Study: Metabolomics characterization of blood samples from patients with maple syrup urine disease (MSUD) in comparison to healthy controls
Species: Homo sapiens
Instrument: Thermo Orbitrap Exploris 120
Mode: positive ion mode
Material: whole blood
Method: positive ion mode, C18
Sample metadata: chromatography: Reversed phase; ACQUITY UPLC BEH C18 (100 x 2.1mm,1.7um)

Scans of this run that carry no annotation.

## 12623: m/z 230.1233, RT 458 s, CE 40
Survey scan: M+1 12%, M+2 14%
86.993[10000] 147.050[8770] 105.003[5586] 68.983[5190] 128.019[4666] 110.009[2407] 170.066[2117] 164.991[1798]
165.060[1331] 148.051[1261]

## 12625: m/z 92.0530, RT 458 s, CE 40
82.014[10000] 71.030[4729] 83.015[3572] 80.036[3291] 66.022[2722] 84.012[2593] 72.028[1943] 62.899[1121]

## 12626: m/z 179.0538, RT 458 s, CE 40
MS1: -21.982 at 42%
115.011[10000] 76.964[7910] 97.001[4253] 78.961[2384] 65.012[2245] 119.988[2002] 58.998[1881] 58.954[1707]
155.032[1610] 137.021[1608]

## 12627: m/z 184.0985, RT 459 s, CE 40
117.040[10000] 119.988[7812] 99.029[5518] 101.977[4661] 101.026[4465] 164.991[4241] 163.994[3975] 136.996[3425]
135.999[3396] 118.986[3367]

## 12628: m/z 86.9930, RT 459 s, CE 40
68.983[10000] 86.993[7803] 70.066[1047] 69.983[918]

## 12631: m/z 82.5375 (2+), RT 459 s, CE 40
71.030[10000] 62.024[5029] 71.530[1652] 72.028[1173] 100.025[1079] 62.525[725] 63.023[681] 80.035[345]
82.537[212]

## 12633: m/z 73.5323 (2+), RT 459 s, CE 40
71.030[10000] 62.024[5249] 82.014[2747] 71.530[1644] 100.025[1509] 72.028[1222] 62.525[900] 63.023[542]
83.015[376] 80.035[334]

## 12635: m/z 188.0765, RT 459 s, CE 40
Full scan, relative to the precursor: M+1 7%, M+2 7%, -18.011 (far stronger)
86.993[10000] 105.003[6792] 68.983[5327] 147.050[3643] 128.019[916] 129.040[556] 146.030[541] 165.061[439]
110.009[410] 100.024[328]

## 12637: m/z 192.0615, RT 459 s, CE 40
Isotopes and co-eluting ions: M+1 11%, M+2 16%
128.019[10000] 110.009[4839] 68.983[2866] 82.014[2732] 100.025[1532] 86.993[1511] 129.020[1401] 182.957[974]
111.010[627] 146.029[616]

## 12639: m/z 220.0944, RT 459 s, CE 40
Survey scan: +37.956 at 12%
76.964[10000] 117.990[6174] 137.021[4142] 202.971[3699] 155.032[3673] 201.974[3668] 99.980[3375] 58.954[2368]
160.037[2192] 191.990[2135]

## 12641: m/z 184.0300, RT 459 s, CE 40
117.040[10000] 119.988[9092] 99.029[5337] 101.977[4885] 101.026[4424] 164.991[3499] 163.994[3308] 118.041[3096]
157.071[3096] 102.022[2883]

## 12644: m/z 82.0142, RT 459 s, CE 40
71.030[10000] 62.024[5044] 82.014[1613] 80.035[271]

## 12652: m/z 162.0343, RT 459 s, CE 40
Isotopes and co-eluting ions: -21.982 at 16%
78.961[10000] 119.988[6846] 60.951[5112] 101.977[3811] 96.972[2146] 60.996[1932] 137.998[1901] 119.037[1250]
59.999[1232] 118.041[1052]

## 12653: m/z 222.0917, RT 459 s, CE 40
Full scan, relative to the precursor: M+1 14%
78.962[10000] 119.988[5435] 139.018[4421] 157.029[4221] 198.926[3159] 101.977[2783] 200.076[2639] 60.951[2485]
162.034[2150] 137.998[2035]

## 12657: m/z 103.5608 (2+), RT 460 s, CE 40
71.029[10000] 62.024[3987] 82.014[3594] 100.024[3530] 71.530[1748] 72.028[1137] 101.025[665] 62.525[663]
80.035[647] 63.023[527]

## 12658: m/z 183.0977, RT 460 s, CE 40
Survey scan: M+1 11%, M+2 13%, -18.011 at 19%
100.024[10000] 82.014[9204] 117.040[8184] 162.993[5513] 58.998[5020] 99.029[4702] 119.987[4666] 134.999[4421]
116.988[4309] 140.055[4041]

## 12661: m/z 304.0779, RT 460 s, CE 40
219.984[10000] 220.981[7842] 201.974[4536] 218.983[4448] 202.971[3413] 262.031[3413] 263.028[2512] 200.973[2087]
191.989[1720] 173.979[1499]

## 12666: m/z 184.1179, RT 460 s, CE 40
119.988[10000] 117.040[7422] 101.977[5605] 99.029[3716] 101.026[3428] 116.972[3330] 114.956[3137] 137.998[2908]
60.951[2563] 164.991[2505]

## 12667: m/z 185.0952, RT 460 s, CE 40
84.960[10000] 116.972[4202] 114.956[4006] 145.035[3938] 117.980[3445] 102.022[3042] 164.991[2854] 119.037[2615]
84.012[2445] 118.986[2408]

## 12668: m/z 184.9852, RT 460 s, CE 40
84.960[10000] 117.040[6592] 116.972[5088] 114.956[4927] 145.034[4192] 117.980[4133] 164.991[3518] 102.022[3428]
99.029[3386] 119.038[3242]

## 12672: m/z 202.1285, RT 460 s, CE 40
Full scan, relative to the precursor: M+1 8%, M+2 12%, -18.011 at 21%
119.988[10000] 117.040[6802] 58.998[5830] 78.961[5649] 101.977[5640] 119.055[5293] 99.029[4431] 118.991[4141]
192.986[4001] 191.989[3875]

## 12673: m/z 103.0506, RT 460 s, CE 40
71.030[10000] 62.024[4912] 82.014[4187] 100.024[4099] 80.035[687] 101.026[491] 83.015[471]

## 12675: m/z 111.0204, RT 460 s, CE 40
88.004[10000] 69.983[7705] 70.980[7412] 87.993[5781] 88.990[5522] 101.025[3977] 102.022[3831] 83.015[3716]
84.012[3630] 89.002[3389]

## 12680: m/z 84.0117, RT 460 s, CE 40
72.028[10000] 63.023[4729] 84.012[1287] 81.033[480] 56.965[247]

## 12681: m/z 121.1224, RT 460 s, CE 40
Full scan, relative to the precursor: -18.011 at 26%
93.070[10000] 79.054[5459] 107.073[4478] 105.069[4395] 91.054[3997] 67.049[3242]

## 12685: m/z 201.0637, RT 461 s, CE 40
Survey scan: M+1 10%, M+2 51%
117.990[10000] 99.980[5879] 76.964[5815] 190.988[4663] 136.001[2837] 58.954[2732] 172.978[2247] 137.021[2053]
162.994[2039] 117.040[2036]

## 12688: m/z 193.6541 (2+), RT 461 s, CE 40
170.638[10000] 210.952[3589] 171.139[2974] 179.643[2627] 161.633[2009] 130.017[1996] 129.020[1833] 171.638[1564]
55.055[1231] 182.957[1188]

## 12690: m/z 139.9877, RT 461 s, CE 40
117.990[10000] 117.040[6519] 58.954[5259] 99.980[4761] 116.972[4136] 136.001[3010] 99.029[2252] 135.050[1339]
118.041[1203] 57.935[1172]

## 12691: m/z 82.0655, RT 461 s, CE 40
71.030[10000] 62.024[6333] 80.035[296] 55.055[277] 53.019[242]

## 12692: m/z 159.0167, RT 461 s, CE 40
117.990[10000] 76.964[8755] 117.040[6899] 99.980[5566] 58.954[5298] 136.001[2983] 99.029[2805] 58.998[1908]
94.975[1654] 100.024[1523]
